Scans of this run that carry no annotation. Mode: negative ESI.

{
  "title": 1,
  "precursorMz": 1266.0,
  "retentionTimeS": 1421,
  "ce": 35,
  "ions": [[361.5,3],[1006.2,5],[1106.0,100],[1106.7,6]]
}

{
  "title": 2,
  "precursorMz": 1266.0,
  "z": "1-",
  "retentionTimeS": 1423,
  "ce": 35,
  "ions": [[1106.0,100]]
}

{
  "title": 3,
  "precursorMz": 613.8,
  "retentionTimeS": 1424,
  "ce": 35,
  "ions": [[403.2,69],[524.2,100],[570.0,38],[594.7,90],[595.7,87],[611.9,10]]
}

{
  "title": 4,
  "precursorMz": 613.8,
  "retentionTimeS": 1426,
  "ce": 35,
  "ions": [[467.7,9],[511.5,44],[567.9,22],[569.0,16],[571.5,7],[595.7,100],[596.7,25],[604.4,13],[605.0,9]]
}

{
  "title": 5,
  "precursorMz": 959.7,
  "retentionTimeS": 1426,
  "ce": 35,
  "ions": [[880.6,100]]
}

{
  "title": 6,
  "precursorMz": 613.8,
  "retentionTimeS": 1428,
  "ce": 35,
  "ions": [[358.3,13],[524.0,51],[525.9,81],[563.6,15],[567.9,35],[569.9,26],[570.8,49],[590.7,38],[595.8,100],[596.5,41],[613.7,65]]
}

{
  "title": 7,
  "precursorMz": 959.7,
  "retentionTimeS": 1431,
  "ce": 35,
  "ions": [[432.5,87],[695.4,49],[929.9,76],[931.1,100],[942.3,36]]
}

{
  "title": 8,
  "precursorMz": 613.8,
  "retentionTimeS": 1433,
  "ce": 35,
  "ions": [[551.6,55],[569.8,54],[582.6,19],[595.3,48],[595.9,100],[604.3,59],[605.4,24],[613.5,54]]
}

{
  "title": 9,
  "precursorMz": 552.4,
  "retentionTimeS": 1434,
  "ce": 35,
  "ions": [[312.1,8],[404.8,14],[418.9,10],[460.8,28],[478.9,8],[505.7,30],[508.0,13],[508.9,12],[529.4,12],[531.3,19],[534.0,54],[534.7,19],[537.6,7],[542.9,100]]
}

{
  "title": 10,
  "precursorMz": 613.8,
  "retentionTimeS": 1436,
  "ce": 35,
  "ions": [[467.8,6],[484.6,16],[497.5,12],[499.0,16],[519.0,18],[526.0,25],[532.6,100],[539.7,11],[549.8,7],[551.8,18],[563.0,14],[567.8,30],[570.8,12],[581.4,30],[596.1,10],[597.1,12],[610.7,13]]
}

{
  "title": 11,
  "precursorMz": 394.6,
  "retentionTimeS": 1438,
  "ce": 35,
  "ions": [[249.2,77],[349.1,96],[351.0,80],[364.9,33],[371.8,52],[372.5,22],[376.5,89],[377.2,100]]
}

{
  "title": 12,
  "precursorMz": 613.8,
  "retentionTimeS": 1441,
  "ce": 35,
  "ions": [[539.9,12],[541.2,66],[567.9,80],[568.7,26],[570.0,35],[590.2,73],[591.3,80],[595.3,34],[596.2,100],[599.8,15]]
}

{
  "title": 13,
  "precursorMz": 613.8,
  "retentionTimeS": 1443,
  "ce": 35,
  "ions": [[288.2,19],[379.2,21],[518.2,20],[549.7,41],[567.5,30],[572.6,19],[590.3,9],[595.7,17],[600.1,34],[605.3,100],[613.6,19]]
}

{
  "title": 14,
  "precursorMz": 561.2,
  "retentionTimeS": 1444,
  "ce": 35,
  "ions": [[465.9,9],[476.1,18],[486.7,10],[493.1,7],[505.0,12],[515.2,49],[516.1,9],[517.7,100],[524.3,8],[528.8,20],[538.4,10],[552.8,83]]
}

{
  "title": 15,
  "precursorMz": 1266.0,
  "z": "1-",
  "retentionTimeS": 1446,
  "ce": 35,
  "ions": [[1106.0,100]]
}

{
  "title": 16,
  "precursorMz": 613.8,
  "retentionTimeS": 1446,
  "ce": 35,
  "ions": [[305.8,30],[365.2,12],[377.5,32],[550.1,25],[552.0,44],[567.5,100],[586.3,86],[590.7,46]]
}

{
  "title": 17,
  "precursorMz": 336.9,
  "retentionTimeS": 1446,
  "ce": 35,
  "ions": [[146.9,13],[190.9,69],[246.7,1],[262.8,9],[280.9,1],[290.9,5],[292.8,100],[318.9,5]]
}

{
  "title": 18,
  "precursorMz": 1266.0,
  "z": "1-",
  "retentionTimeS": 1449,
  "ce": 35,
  "ions": [[1006.2,22],[1106.0,100],[1245.7,15]]
}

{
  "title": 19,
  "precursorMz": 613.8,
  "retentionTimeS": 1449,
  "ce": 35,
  "ions": [[513.9,100],[523.8,18],[567.8,79],[569.0,66],[595.4,59]]
}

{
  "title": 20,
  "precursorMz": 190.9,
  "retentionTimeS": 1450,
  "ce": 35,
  "ions": [[102.8,3],[134.9,2],[146.9,100],[148.0,2],[149.0,1],[163.1,2],[173.1,5]]
}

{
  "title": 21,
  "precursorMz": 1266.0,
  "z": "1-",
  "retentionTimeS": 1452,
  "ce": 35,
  "ions": [[794.2,17],[1006.0,35],[1106.0,100],[1148.3,33]]
}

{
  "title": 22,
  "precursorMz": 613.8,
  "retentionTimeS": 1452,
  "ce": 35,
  "ions": [[340.0,8],[415.0,10],[524.7,6],[526.3,18],[542.1,48],[545.9,6],[561.2,41],[567.8,7],[584.9,47],[595.8,100],[604.3,13],[605.8,63]]
}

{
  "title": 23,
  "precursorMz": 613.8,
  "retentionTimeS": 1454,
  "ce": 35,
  "ions": [[483.6,43],[529.1,25],[545.8,29],[559.3,37],[564.4,91],[567.1,36],[575.9,46],[590.1,46],[591.5,100],[596.8,20]]
}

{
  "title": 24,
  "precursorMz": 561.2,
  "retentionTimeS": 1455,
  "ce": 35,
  "ions": [[408.8,12],[473.9,9],[514.9,100],[515.8,21],[517.1,50],[521.0,71],[525.0,30],[530.3,85],[541.8,31],[543.3,38],[551.9,83]]
}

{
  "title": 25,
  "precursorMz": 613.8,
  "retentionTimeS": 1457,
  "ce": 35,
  "ions": [[470.5,43],[482.9,20],[495.1,23],[523.8,21],[546.7,20],[551.9,100],[567.8,31],[581.7,46],[590.5,64],[595.1,37],[595.8,38],[596.6,19],[605.7,39]]
}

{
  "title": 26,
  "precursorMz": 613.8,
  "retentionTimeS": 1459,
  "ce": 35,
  "ions": [[272.9,21],[488.8,12],[542.6,11],[566.6,31],[567.3,14],[568.2,31],[569.6,72],[585.8,29],[591.5,100],[595.8,26],[599.3,79],[603.7,19],[605.2,52],[613.9,7]]
}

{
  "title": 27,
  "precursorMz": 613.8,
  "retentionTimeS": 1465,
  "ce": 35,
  "ions": [[392.1,13],[551.6,10],[567.7,13],[570.2,41],[572.0,30],[582.7,22],[590.4,98],[595.0,82],[595.7,19],[596.3,58],[599.7,29],[606.4,100],[613.8,25]]
}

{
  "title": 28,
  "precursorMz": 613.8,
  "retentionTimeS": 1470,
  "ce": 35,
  "ions": [[521.0,32],[567.6,24],[568.8,12],[569.8,96],[570.8,48],[595.8,100],[600.4,30],[604.4,74],[605.7,9]]
}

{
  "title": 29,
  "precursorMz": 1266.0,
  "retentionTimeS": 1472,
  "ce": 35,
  "ions": [[845.3,13],[1105.9,100]]
}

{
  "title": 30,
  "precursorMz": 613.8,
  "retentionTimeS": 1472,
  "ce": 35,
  "ions": [[485.7,13],[506.9,52],[531.3,100],[539.0,34],[567.8,62],[577.8,39],[591.2,85],[592.5,17],[595.9,58],[597.1,38],[605.0,37]]
}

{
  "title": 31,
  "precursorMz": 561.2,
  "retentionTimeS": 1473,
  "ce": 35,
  "ions": [[169.0,24],[471.0,15],[472.4,45],[473.8,28],[505.1,22],[515.0,61],[516.9,28],[538.9,100],[542.4,19],[543.4,44],[546.9,25],[552.3,29],[553.2,7]]
}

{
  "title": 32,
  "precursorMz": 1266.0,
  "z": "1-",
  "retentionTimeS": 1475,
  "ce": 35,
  "ions": [[1006.0,4],[1106.0,100]]
}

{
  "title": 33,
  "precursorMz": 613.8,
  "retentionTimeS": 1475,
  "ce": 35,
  "ions": [[479.5,19],[481.1,6],[509.8,7],[524.0,49],[533.7,19],[567.3,21],[567.9,10],[568.8,18],[572.0,33],[583.3,8],[585.3,16],[590.2,90],[595.3,100],[597.0,26],[613.9,20]]
}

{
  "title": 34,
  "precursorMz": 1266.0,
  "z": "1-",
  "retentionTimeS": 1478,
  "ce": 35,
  "ions": [[794.0,4],[1006.3,33],[1106.0,100]]
}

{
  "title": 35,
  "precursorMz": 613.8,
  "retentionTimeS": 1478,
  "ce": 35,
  "ions": [[311.3,73],[523.9,43],[545.9,100],[552.1,78],[567.9,51],[568.6,21],[570.3,41],[571.8,13],[597.5,49],[598.9,16],[600.0,41]]
}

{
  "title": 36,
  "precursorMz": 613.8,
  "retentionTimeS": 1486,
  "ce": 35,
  "ions": [[307.8,6],[522.8,7],[550.1,7],[551.9,13],[567.1,14],[567.7,100],[590.8,14],[596.0,16],[605.4,10]]
}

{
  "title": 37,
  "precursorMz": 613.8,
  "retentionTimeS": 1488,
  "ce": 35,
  "ions": [[474.3,100],[545.9,39],[561.0,14],[569.8,37],[582.6,70],[583.3,17],[604.3,13]]
}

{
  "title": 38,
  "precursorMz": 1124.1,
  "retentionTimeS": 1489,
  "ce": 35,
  "ions": [[1062.6,100]]
}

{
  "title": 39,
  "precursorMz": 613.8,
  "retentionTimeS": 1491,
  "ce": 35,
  "ions": [[523.0,40],[552.0,65],[556.9,17],[561.2,9],[568.0,88],[571.0,9],[588.6,36],[595.9,52],[603.9,100]]
}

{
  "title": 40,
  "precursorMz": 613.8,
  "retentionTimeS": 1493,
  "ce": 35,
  "ions": [[374.9,21],[567.3,100],[567.9,19],[568.8,14],[570.1,29],[595.8,50]]
}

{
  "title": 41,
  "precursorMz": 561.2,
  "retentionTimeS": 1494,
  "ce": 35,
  "ions": [[407.1,27],[419.4,65],[456.1,12],[471.2,11],[486.9,8],[489.5,8],[492.8,8],[493.9,21],[499.0,47],[514.7,32],[517.4,100],[533.7,15],[538.1,58],[542.2,15]]
}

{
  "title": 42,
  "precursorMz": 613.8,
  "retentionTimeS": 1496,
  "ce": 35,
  "ions": [[507.9,19],[523.7,10],[526.8,9],[540.1,15],[551.8,16],[567.7,11],[569.0,15],[569.9,10],[576.4,5],[595.3,45],[596.0,10],[604.5,100],[605.6,4],[606.7,15],[613.6,17]]
}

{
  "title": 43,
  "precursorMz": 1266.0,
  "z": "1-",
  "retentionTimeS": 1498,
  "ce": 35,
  "ions": [[451.7,4],[469.9,5],[1005.7,13],[1105.8,100],[1106.5,5],[1266.3,13]]
}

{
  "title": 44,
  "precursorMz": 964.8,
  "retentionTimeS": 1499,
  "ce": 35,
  "ions": [[859.7,9],[896.9,40],[918.4,100]]
}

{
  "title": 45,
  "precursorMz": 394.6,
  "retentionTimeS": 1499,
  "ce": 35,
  "ions": [[299.2,23],[315.1,37],[332.0,22],[334.8,78],[349.0,71],[350.0,80],[350.9,53],[357.9,52],[377.0,17],[378.9,18],[385.4,100],[394.7,19]]
}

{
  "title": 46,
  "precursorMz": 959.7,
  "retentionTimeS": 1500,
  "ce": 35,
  "ions": [[891.6,57],[950.4,100]]
}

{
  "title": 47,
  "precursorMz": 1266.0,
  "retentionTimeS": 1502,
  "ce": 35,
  "ions": [[906.3,13],[1006.2,9],[1106.0,100],[1182.7,7],[1191.4,4]]
}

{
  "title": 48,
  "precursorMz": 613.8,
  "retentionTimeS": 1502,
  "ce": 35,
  "ions": [[432.9,27],[556.7,26],[567.4,58],[569.8,100],[591.5,60],[596.2,94],[604.6,59]]
}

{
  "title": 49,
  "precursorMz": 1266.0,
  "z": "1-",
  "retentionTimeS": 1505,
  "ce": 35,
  "ions": [[973.9,8],[1005.9,5],[1106.0,100]]
}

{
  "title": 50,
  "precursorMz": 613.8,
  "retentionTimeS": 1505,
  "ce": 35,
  "ions": [[467.9,15],[540.9,21],[557.4,100],[566.0,38],[567.8,86],[570.3,28],[590.8,28],[591.4,45],[598.7,50]]
}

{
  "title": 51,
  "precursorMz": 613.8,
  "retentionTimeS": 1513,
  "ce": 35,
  "ions": [[321.1,8],[471.3,6],[513.2,8],[522.5,4],[523.8,15],[545.9,20],[554.8,2],[566.5,3],[567.8,6],[581.5,24],[595.0,5],[595.8,39],[603.9,32],[605.3,100]]
}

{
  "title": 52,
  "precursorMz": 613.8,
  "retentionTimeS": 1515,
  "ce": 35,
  "ions": [[509.9,41],[546.5,18],[558.4,22],[561.6,13],[567.1,9],[567.9,59],[569.9,21],[579.5,29],[590.2,100],[590.9,56],[595.9,31],[604.2,29]]
}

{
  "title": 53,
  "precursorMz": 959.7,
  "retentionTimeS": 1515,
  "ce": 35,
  "ions": [[891.8,24],[913.4,100],[951.6,73]]
}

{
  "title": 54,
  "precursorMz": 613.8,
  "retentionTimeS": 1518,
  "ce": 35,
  "ions": [[523.6,41],[545.0,20],[566.4,62],[567.7,33],[576.8,5],[577.8,27],[584.4,100],[592.7,60],[595.9,10],[604.3,81]]
}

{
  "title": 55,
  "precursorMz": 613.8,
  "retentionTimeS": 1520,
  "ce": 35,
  "ions": [[500.1,40],[509.8,15],[527.1,51],[554.4,19],[567.8,63],[569.7,23],[570.5,21],[590.5,38],[595.8,89],[596.7,57],[604.4,36],[605.2,100]]
}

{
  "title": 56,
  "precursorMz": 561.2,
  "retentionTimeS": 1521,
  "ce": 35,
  "ions": [[415.4,54],[472.2,32],[514.6,55],[516.7,40],[527.1,100],[529.4,46],[530.8,14],[538.4,29],[539.2,22],[543.0,37],[552.0,71],[553.8,52]]
}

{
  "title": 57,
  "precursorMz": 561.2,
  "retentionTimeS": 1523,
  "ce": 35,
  "ions": [[486.9,50],[515.0,12],[516.9,49],[528.9,100],[533.0,57],[540.8,41],[542.9,47],[543.8,22]]
}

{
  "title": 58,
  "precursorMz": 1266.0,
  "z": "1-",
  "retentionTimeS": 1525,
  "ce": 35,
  "ions": [[906.0,14],[1105.9,100],[1106.5,2]]
}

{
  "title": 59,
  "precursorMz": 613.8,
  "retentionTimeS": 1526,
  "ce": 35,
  "ions": [[374.1,10],[513.9,12],[524.8,46],[567.9,54],[569.8,14],[570.6,22],[578.0,8],[582.2,67],[590.9,25],[595.3,13],[595.9,18],[604.7,100]]
}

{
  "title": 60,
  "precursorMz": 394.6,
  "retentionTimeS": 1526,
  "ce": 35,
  "ions": [[309.2,26],[347.9,41],[348.9,65],[350.0,100],[350.8,37],[375.9,48],[386.0,83]]
}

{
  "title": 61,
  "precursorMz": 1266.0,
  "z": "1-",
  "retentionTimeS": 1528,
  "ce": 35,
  "ions": [[1006.0,12],[1106.0,100],[1240.1,4],[1242.3,4]]
}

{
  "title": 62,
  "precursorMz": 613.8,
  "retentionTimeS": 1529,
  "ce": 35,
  "ions": [[551.7,6],[567.5,52],[569.8,35],[571.0,20],[590.2,100],[595.3,7],[596.0,14],[599.3,51],[605.2,15],[605.9,8]]
}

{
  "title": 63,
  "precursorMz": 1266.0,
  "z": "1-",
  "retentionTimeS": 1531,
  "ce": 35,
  "ions": [[906.3,27],[1006.0,90],[1105.5,100],[1106.3,92],[1246.4,53],[1247.3,33]]
}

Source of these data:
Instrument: LTQ-FT (Thermo Fisher Scientific)
Run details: blank injection
Dataset: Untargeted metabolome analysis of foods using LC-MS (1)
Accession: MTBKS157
